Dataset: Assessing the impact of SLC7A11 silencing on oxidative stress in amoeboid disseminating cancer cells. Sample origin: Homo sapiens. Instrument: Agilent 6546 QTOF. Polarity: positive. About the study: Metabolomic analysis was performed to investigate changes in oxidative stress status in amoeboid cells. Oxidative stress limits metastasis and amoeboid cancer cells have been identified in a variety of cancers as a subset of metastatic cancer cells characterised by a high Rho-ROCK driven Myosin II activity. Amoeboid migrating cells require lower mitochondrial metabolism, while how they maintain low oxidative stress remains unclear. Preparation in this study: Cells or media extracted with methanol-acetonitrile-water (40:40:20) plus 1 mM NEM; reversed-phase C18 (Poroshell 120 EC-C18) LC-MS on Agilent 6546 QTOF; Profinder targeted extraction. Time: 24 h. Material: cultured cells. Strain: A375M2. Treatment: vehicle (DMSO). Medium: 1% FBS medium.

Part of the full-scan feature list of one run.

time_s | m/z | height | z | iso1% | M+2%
157 | 610.805 | 1.5e4 | - | - | -
157 | 418.877 | 1.1e4 | - | - | -
157 | 444.799 | 7.0e3 | - | - | -
157 | 117.930 | 5.5e3 | - | - | -
158 | 236.899 | 2.0e4 | - | - | -
158 | 626.770 | 8.4e3 | - | - | -
158 | 802.731 | 8.1e3 | - | - | -
158 | 118.927 | 7.1e3 | - | - | -
158 | 590.802 | 6.5e3 | - | - | -
158 | 218.888 | 6.4e3 | - | - | -
159 | 434.843 | 1.2e4 | - | - | -
159 | 632.786 | 7.2e3 | - | - | -
159 | 808.738 | 6.3e3 | - | - | -
159 | 456.825 | 5.7e3 | - | - | -
159 | 278.905 | 5.3e3 | - | - | -
160 | 218.938 | 1.2e4 | - | - | -
161 | 394.838 | 7.9e3 | - | - | -
161 | 414.847 | 7.7e3 | - | - | -
161 | 413.849 | 7.3e3 | - | - | -
162 | 356.891 | 2.1e4 | 1 | 20 | 18
162 | 418.865 | 1.0e4 | - | - | -
162 | 197.923 | 9.3e3 | - | - | -
162 | 338.881 | 8.5e3 | 1 | 28 | -
162 | 109.942 | 7.8e3 | - | - | -
162 | 118.946 | 7.6e3 | - | - | -
162 | 208.907 | 6.4e3 | - | - | -
162 | 305.894 | 5.6e3 | - | - | -
162 | 258.915 | 5.5e3 | - | - | -
163 | 572.835 | 2.0e4 | 1 | 35 | 45
163 | 748.800 | 8.9e3 | - | - | -
163 | 316.879 | 6.9e3 | 2 | 58 | -
163 | 484.852 | 5.9e3 | - | - | -
163 | 150.918 | 5.7e3 | - | - | -
164 | 162.919 | 1.3e4 | - | - | -
164 | 190.933 | 9.9e3 | - | - | -
164 | 216.949 | 9.8e3 | - | - | -
164 | 792.736 | 7.7e3 | 1 | 50 | 58
164 | 770.766 | 7.4e3 | 1 | 48 | 65
164 | 149.951 | 7.3e3 | - | - | -
164 | 495.836 | 7.3e3 | 2 | 60 | -
164 | 190.434 | 6.9e3 | - | - | -
164 | 397.885 | 6.6e3 | - | - | -
164 | 616.792 | 6.1e3 | 1 | 57 | 47
164 | 404.862 | 6.1e3 | - | - | -
165 | 120.953 | 2.0e4 | - | - | -
165 | 594.805 | 1.6e4 | 1 | 59 | 54
165 | 289.898 | 7.5e3 | - | - | -
165 | 496.837 | 6.1e3 | 2 | 76 | -
165 | 386.885 | 6.0e3 | - | - | -
165 | 385.887 | 5.7e3 | 2 | 66 | -
166 | 298.903 | 1.3e4 | 1 | 34 | -
166 | 300.874 | 9.5e3 | - | - | -
166 | 398.371 | 6.2e3 | - | - | -
166 | 922.021 | 6.0e3 | - | - | -
166 | 616.777 | 5.7e3 | - | - | -
166 | 199.440 | 5.4e3 | - | - | -
167 | 297.905 | 1.8e4 | 2 | 49 | -
167 | 407.856 | 1.3e4 | - | - | -
167 | 201.918 | 1.2e4 | - | - | -
167 | 161.926 | 1.0e4 | 2 | 34 | -
167 | 464.845 | 1.0e4 | - | - | -
167 | 244.944 | 9.5e3 | 1 | 24 | 25
167 | 119.963 | 6.7e3 | - | - | -
167 | 300.885 | 5.8e3 | 2 | 48 | -
167 | 101.964 | 5.6e3 | - | - | -
167 | 320.873 | 5.4e3 | 2 | 54 | -
168 | 189.934 | 2.5e4 | - | - | -
168 | 308.890 | 2.4e4 | 2 | 51 | -
168 | 130.948 | 2.0e4 | - | - | -
168 | 309.889 | 1.8e4 | 2 | 38 | -
168 | 378.862 | 1.3e4 | - | - | -
168 | 408.855 | 9.3e3 | 2 | 58 | -
168 | 150.941 | 8.2e3 | - | - | -
168 | 397.372 | 7.7e3 | - | - | -
168 | 420.840 | 7.4e3 | - | - | -
168 | 260.893 | 7.0e3 | - | - | -
168 | 208.935 | 6.4e3 | - | - | -
168 | 466.843 | 6.3e3 | - | - | -
168 | 122.950 | 5.9e3 | - | - | -
169 | 266.925 | 2.0e4 | 1 | 28 | -
169 | 111.458 | 1.6e4 | - | - | -
169 | 418.842 | 1.2e4 | - | - | -
169 | 221.955 | 1.2e4 | 1 | 19 | 21
169 | 115.956 | 1.2e4 | - | - | -
169 | 419.841 | 1.2e4 | 2 | 36 | -
169 | 299.885 | 9.3e3 | 2 | 60 | -
169 | 244.412 | 7.9e3 | - | - | -
169 | 112.050 | 7.0e3 | - | - | -
169 | 114.953 | 6.6e3 | - | - | -
170 | 209.924 | 3.5e4 | 2 | 44 | -
170 | 100.963 | 3.2e4 | - | - | -
170 | 200.919 | 2.7e4 | - | - | -
170 | 101.953 | 2.1e4 | - | - | -
170 | 210.923 | 2.1e4 | 2 | 26 | -
170 | 221.908 | 9.3e3 | - | - | -
170 | 319.875 | 7.9e3 | 2 | 45 | -
170 | 343.876 | 6.3e3 | - | - | -
170 | 206.893 | 6.0e3 | - | - | -
170 | 120.961 | 5.5e3 | - | - | -
171 | 111.957 | 2.0e4 | - | - | -
171 | 144.945 | 1.5e4 | - | - | -
171 | 201.419 | 1.3e4 | - | - | -
171 | 243.911 | 1.3e4 | - | - | -
171 | 102.950 | 9.8e3 | - | - | -
171 | 124.961 | 9.0e3 | - | - | -
171 | 111.009 | 8.6e3 | - | - | -
171 | 143.968 | 8.4e3 | - | - | -
171 | 118.974 | 8.3e3 | - | - | -
171 | 145.944 | 8.0e3 | - | - | -
171 | 408.356 | 7.8e3 | - | - | -
171 | 142.922 | 7.7e3 | - | - | -
171 | 145.446 | 7.6e3 | - | - | -
171 | 131.471 | 7.5e3 | - | - | -
171 | 112.005 | 7.4e3 | - | - | -
171 | 238.919 | 7.0e3 | - | - | -
171 | 277.899 | 6.9e3 | - | - | -
171 | 420.338 | 6.6e3 | - | - | -
171 | 286.914 | 6.6e3 | - | - | -
171 | 222.906 | 6.5e3 | - | - | -
171 | 336.887 | 5.9e3 | - | - | -
171 | 160.932 | 5.7e3 | - | - | -
172 | 184.959 | 2.9e4 | 1 | 19 | -
172 | 183.962 | 2.6e4 | - | - | -
172 | 220.909 | 2.4e4 | - | - | -
172 | 138.972 | 1.6e4 | - | - | -
172 | 307.940 | 1.3e4 | - | - | -
172 | 244.910 | 1.2e4 | 2 | 33 | -
172 | 334.888 | 1.2e4 | - | - | -
172 | 282.891 | 9.3e3 | - | - | -
172 | 109.962 | 8.7e3 | - | - | -
172 | 278.898 | 6.9e3 | - | - | -
172 | 342.877 | 6.6e3 | 2 | 65 | -
172 | 335.888 | 6.2e3 | - | - | -
173 | 288.898 | 1.5e4 | - | - | -
173 | 220.921 | 1.2e4 | - | - | -
173 | 288.908 | 1.0e4 | - | - | -
173 | 222.941 | 6.1e3 | - | - | -
173 | 448.868 | 5.9e3 | - | - | -
173 | 290.894 | 5.9e3 | - | - | -
173 | 334.900 | 5.7e3 | - | - | -
173 | 450.868 | 5.4e3 | - | - | -
174 | 310.889 | 1.4e4 | - | - | -
174 | 402.874 | 6.5e3 | - | - | -
175 | 272.942 | 1.3e4 | - | - | -
175 | 446.851 | 7.8e3 | - | - | -
175 | 278.900 | 5.4e3 | - | - | -
176 | 164.919 | 2.9e4 | - | - | -
176 | 242.924 | 1.4e4 | - | - | -
176 | 430.910 | 9.6e3 | - | - | -
176 | 158.963 | 8.6e3 | - | - | -
176 | 536.833 | 7.7e3 | 1 | 23 | -
176 | 600.278 | 7.6e3 | - | - | -
176 | 408.916 | 7.3e3 | - | - | -
176 | 263.145 | 6.7e3 | - | - | -
176 | 362.923 | 6.3e3 | - | - | -
177 | 332.872 | 1.3e4 | 1 | 24 | 26
177 | 400.859 | 1.3e4 | 1 | 17 | 16
177 | 468.844 | 9.0e3 | - | - | -
177 | 672.808 | 8.4e3 | - | - | -
177 | 620.790 | 8.4e3 | - | - | -
177 | 604.820 | 7.3e3 | - | - | -
178 | 422.853 | 3.0e4 | - | - | -
178 | 490.840 | 2.4e4 | - | - | -
178 | 558.827 | 1.6e4 | - | - | -
178 | 162.949 | 1.5e4 | - | - | -
178 | 242.916 | 1.5e4 | - | - | -
178 | 280.871 | 1.4e4 | - | - | -
178 | 302.853 | 1.3e4 | - | - | -
178 | 626.813 | 1.3e4 | - | - | -
178 | 332.884 | 1.3e4 | - | - | -
178 | 710.766 | 1.2e4 | - | - | -
178 | 642.781 | 1.1e4 | - | - | -
178 | 552.807 | 1.1e4 | - | - | -
178 | 694.800 | 1.1e4 | - | - | -
178 | 620.796 | 1.1e4 | - | - | -
178 | 224.905 | 1.0e4 | - | - | -
178 | 484.822 | 1.0e4 | - | - | -
178 | 370.839 | 9.7e3 | - | - | -
178 | 762.787 | 9.5e3 | - | - | -
178 | 778.753 | 9.2e3 | - | - | -
178 | 846.740 | 8.8e3 | - | - | -
178 | 914.726 | 7.9e3 | - | - | -
178 | 506.810 | 7.8e3 | - | - | -
178 | 438.826 | 7.3e3 | - | - | -
178 | 688.779 | 7.2e3 | - | - | -
178 | 830.774 | 7.0e3 | - | - | -
178 | 794.723 | 6.1e3 | - | - | -
178 | 794.711 | 5.9e3 | - | - | -
178 | 462.841 | 5.7e3 | - | - | -
180 | 254.897 | 2.4e4 | - | - | -
180 | 322.884 | 1.4e4 | - | - | -
180 | 396.837 | 7.2e3 | - | - | -
180 | 202.884 | 5.3e3 | - | - | -
181 | 288.858 | 1.6e4 | - | - | -
181 | 306.868 | 1.3e4 | - | - | -
181 | 328.851 | 1.3e4 | - | - | -
181 | 180.902 | 7.9e3 | - | - | -
183 | 244.868 | 5.5e3 | - | - | -
189 | 112.894 | 6.1e3 | - | - | -
190 | 206.054 | 1.1e4 | - | - | -
190 | 146.981 | 5.6e3 | - | - | -
191 | 515.210 | 3.5e4 | 1 | 10 | -
191 | 191.039 | 2.5e4 | 1 | 7 | -
191 | 441.173 | 1.7e4 | 1 | 17 | -
191 | 553.165 | 1.3e4 | - | - | -
191 | 463.156 | 8.8e3 | - | - | -
191 | 338.049 | 6.0e3 | - | - | -
192 | 164.028 | 1.1e4 | - | - | -
192 | 180.903 | 7.5e3 | - | - | -
192 | 236.991 | 5.6e3 | - | - | -
194 | 203.051 | 1.8e4 | 1 | 10 | -
195 | 192.023 | 2.6e4 | - | - | -
195 | 405.021 | 1.7e4 | - | - | -
195 | 333.963 | 1.6e4 | - | - | -
195 | 383.039 | 1.0e4 | - | - | -
195 | 524.978 | 9.0e3 | - | - | -
195 | 170.041 | 8.1e3 | - | - | -
195 | 142.947 | 8.1e3 | - | - | -
195 | 102.054 | 7.6e3 | - | - | -
195 | 596.036 | 7.3e3 | 1 | 16 | -
195 | 546.961 | 6.8e3 | - | - | -
196 | 355.945 | 1.2e4 | - | - | -
196 | 212.042 | 7.4e3 | - | - | -
197 | 271.963 | 1.1e4 | - | - | -
197 | 140.067 | 5.7e3 | - | - | -
198 | 164.929 | 3.5e4 | - | - | -
200 | 652.049 | 1.6e4 | 1 | 27 | 10
200 | 674.029 | 1.4e4 | 1 | 23 | -
200 | 125.046 | 8.7e3 | - | - | -
200 | 793.988 | 6.1e3 | - | - | -
201 | 426.989 | 1.4e4 | - | - | -
201 | 119.059 | 1.3e4 | - | - | -
201 | 630.065 | 1.2e4 | 1 | 24 | -
201 | 204.085 | 8.2e3 | - | - | -
201 | 186.076 | 7.5e3 | - | - | -
202 | 370.049 | 7.5e3 | - | - | -
202 | 474.032 | 6.7e3 | - | - | -
203 | 314.082 | 3.0e4 | 1 | 14 | -
203 | 129.138 | 2.4e4 | - | - | -
203 | 110.059 | 9.5e3 | - | - | -
204 | 113.028 | 1.8e4 | - | - | -
204 | 274.091 | 1.7e4 | 1 | 15 | -
204 | 292.101 | 1.7e4 | 1 | 14 | -
204 | 130.049 | 7.4e3 | - | - | -
204 | 310.111 | 6.1e3 | - | - | -
205 | 410.023 | 1.0e4 | - | - | -
205 | 129.065 | 6.4e3 | - | - | -
206 | 1036.973 | 2.0e4 | 1 | 30 | 11
206 | 1058.956 | 1.8e4 | 1 | 15 | 15
206 | 1014.992 | 1.5e4 | 1 | 26 | -
206 | 280.897 | 1.0e4 | - | - | -
206 | 1080.935 | 9.6e3 | 1 | 39 | -
206 | 394.928 | 7.8e3 | - | - | -
206 | 376.917 | 7.5e3 | - | - | -
208 | 661.050 | 1.2e4 | - | - | -
208 | 115.049 | 1.2e4 | - | - | -
208 | 683.031 | 9.1e3 | - | - | -
208 | 639.068 | 7.5e3 | - | - | -
208 | 705.014 | 7.4e3 | - | - | -
208 | 263.145 | 7.3e3 | - | - | -
209 | 154.058 | 2.0e4 | - | - | -
209 | 595.927 | 1.8e4 | 1 | 17 | -
209 | 567.933 | 1.7e4 | - | - | -
209 | 136.047 | 1.6e4 | - | - | -
209 | 170.031 | 8.3e3 | - | - | -
209 | 176.040 | 7.8e3 | - | - | -
210 | 545.950 | 1.7e4 | 1 | 18 | -
210 | 589.916 | 9.8e3 | 1 | 18 | 16
210 | 357.247 | 9.7e3 | 1 | 33 | -
211 | 335.093 | 3.3e4 | 1 | 16 | -
211 | 471.997 | 2.5e4 | 1 | 15 | -
211 | 493.980 | 1.1e4 | - | - | -
211 | 141.065 | 1.0e4 | - | - | -
211 | 568.181 | 8.5e3 | 1 | 28 | -
212 | 343.232 | 3.0e4 | 1 | 19 | -
212 | 155.117 | 2.2e4 | 1 | 10 | -
212 | 110.059 | 2.0e4 | - | - | -
212 | 368.021 | 1.8e4 | - | - | -
212 | 200.931 | 1.3e4 | - | - | -
212 | 169.132 | 1.1e4 | 1 | 18 | -
212 | 113.070 | 7.0e3 | - | - | -
212 | 314.962 | 5.6e3 | - | - | -
213 | 100.111 | 3.1e4 | - | - | -
213 | 126.054 | 3.0e4 | - | - | -
213 | 524.055 | 1.7e4 | - | - | -
213 | 211.143 | 1.7e4 | - | - | -
213 | 152.056 | 1.3e4 | - | - | -
213 | 324.057 | 1.3e4 | - | - | -
213 | 465.982 | 1.2e4 | - | - | -
213 | 286.174 | 1.0e4 | - | - | -
213 | 170.116 | 8.4e3 | - | - | -
213 | 228.169 | 8.0e3 | - | - | -
213 | 702.065 | 7.6e3 | 1 | 38 | -
213 | 466.009 | 7.1e3 | - | - | -
213 | 580.014 | 6.7e3 | - | - | -
213 | 370.050 | 6.3e3 | - | - | -
213 | 102.054 | 6.1e3 | - | - | -
213 | 303.237 | 6.0e3 | - | - | -
213 | 110.070 | 5.8e3 | - | - | -
213 | 370.278 | 5.4e3 | - | - | -
213 | 766.054 | 5.3e3 | - | - | -
213 | 350.250 | 5.3e3 | - | - | -
213 | 330.057 | 5.3e3 | - | - | -
214 | 281.123 | 3.3e4 | 1 | 15 | -
214 | 160.132 | 3.2e4 | 1 | 11 | -
214 | 250.092 | 2.2e4 | 1 | 14 | -
214 | 235.117 | 2.0e4 | - | - | -
214 | 130.085 | 1.6e4 | - | - | -
214 | 371.227 | 1.1e4 | - | - | -
214 | 418.240 | 1.0e4 | 1 | 27 | -
214 | 100.075 | 1.0e4 | - | - | -
214 | 119.034 | 9.7e3 | - | - | -
214 | 361.181 | 9.2e3 | - | - | -
214 | 410.274 | 7.5e3 | - | - | -
214 | 171.148 | 7.0e3 | - | - | -
214 | 199.106 | 6.7e3 | - | - | -
214 | 405.206 | 6.2e3 | - | - | -
214 | 612.256 | 6.2e3 | - | - | -
214 | 766.035 | 6.1e3 | - | - | -
214 | 602.002 | 5.9e3 | - | - | -
215 | 294.140 | 2.9e4 | 1 | 16 | -
215 | 115.122 | 2.4e4 | - | - | -
215 | 150.054 | 1.7e4 | - | - | -
215 | 428.284 | 1.7e4 | 1 | 25 | -
215 | 181.096 | 1.5e4 | - | - | -
215 | 266.185 | 1.3e4 | 1 | 18 | -
215 | 298.095 | 1.3e4 | - | - | -
215 | 297.227 | 1.2e4 | - | - | -
215 | 226.153 | 1.2e4 | - | - | -
215 | 255.132 | 1.2e4 | - | - | -
215 | 828.033 | 1.0e4 | - | - | -
215 | 494.294 | 9.3e3 | 1 | 37 | -
215 | 141.138 | 9.2e3 | - | - | -
215 | 158.116 | 8.7e3 | - | - | -
215 | 311.242 | 7.6e3 | - | - | -
215 | 110.096 | 7.3e3 | - | - | -
215 | 293.193 | 6.9e3 | - | - | -
215 | 323.242 | 6.9e3 | - | - | -
215 | 806.052 | 6.8e3 | - | - | -
215 | 475.297 | 6.6e3 | - | - | -
215 | 227.101 | 5.3e3 | - | - | -
216 | 316.122 | 2.6e4 | 1 | 20 | -
216 | 249.083 | 7.6e3 | - | - | -
216 | 123.116 | 7.0e3 | - | - | -
216 | 122.059 | 6.0e3 | - | - | -
216 | 446.081 | 5.9e3 | - | - | -
217 | 567.957 | 1.2e4 | 1 | 16 | -
217 | 545.976 | 1.2e4 | - | - | -
217 | 229.153 | 9.6e3 | - | - | -
217 | 178.991 | 6.4e3 | - | - | -
217 | 142.947 | 6.3e3 | - | - | -
217 | 424.099 | 5.4e3 | - | - | -
218 | 241.153 | 3.5e4 | 1 | 14 | -
218 | 170.080 | 2.2e4 | 1 | 10 | -
218 | 106.064 | 2.0e4 | 1 | 13 | -
218 | 339.200 | 1.4e4 | 1 | 23 | -
218 | 123.067 | 9.9e3 | - | - | -
218 | 330.200 | 8.5e3 | - | - | -
218 | 248.148 | 6.7e3 | - | - | -
218 | 105.044 | 5.6e3 | - | - | -
219 | 164.929 | 2.3e4 | - | - | -
219 | 137.070 | 1.3e4 | 1 | 18 | -
219 | 589.939 | 8.4e3 | - | - | -
219 | 138.065 | 6.0e3 | - | - | -
219 | 344.128 | 5.6e3 | - | - | -
219 | 320.931 | 5.5e3 | - | - | -
220 | 241.117 | 2.9e4 | 1 | 14 | -
220 | 158.153 | 2.1e4 | 1 | 11 | -
220 | 200.973 | 1.8e4 | - | - | -
220 | 162.973 | 1.2e4 | - | - | -
220 | 214.943 | 1.1e4 | - | - | -
220 | 322.146 | 1.0e4 | - | - | -
220 | 283.138 | 1.0e4 | 1 | 16 | -
220 | 523.995 | 8.0e3 | - | - | -
220 | 256.175 | 6.1e3 | - | - | -
220 | 237.133 | 5.6e3 | - | - | -
220 | 198.966 | 5.6e3 | - | - | -
221 | 152.944 | 2.2e4 | - | - | -
221 | 130.097 | 1.7e4 | - | - | -
221 | 154.941 | 8.9e3 | - | - | -
221 | 583.923 | 8.0e3 | 1 | 17 | -
221 | 121.943 | 7.8e3 | - | - | -
221 | 130.049 | 7.6e3 | - | - | -
222 | 136.966 | 2.0e4 | - | - | -
222 | 214.980 | 1.3e4 | - | - | -
222 | 561.941 | 7.1e3 | - | - | -
223 | 401.046 | 5.6e3 | - | - | -
225 | 162.049 | 1.1e4 | - | - | -
226 | 280.090 | 1.2e4 | 1 | 19 | -
226 | 242.915 | 6.7e3 | - | - | -
226 | 195.001 | 6.7e3 | - | - | -
227 | 212.973 | 1.2e4 | - | - | -
227 | 341.109 | 6.9e3 | - | - | -
227 | 190.991 | 6.4e3 | - | - | -
228 | 379.056 | 8.0e3 | 1 | 16 | -
229 | 118.085 | 1.2e4 | - | - | -
231 | 138.963 | 9.0e3 | 1 | 19 | -
231 | 216.977 | 8.1e3 | 1 | 20 | 22
232 | 220.018 | 1.3e4 | - | - | -
232 | 203.051 | 8.2e3 | - | - | -
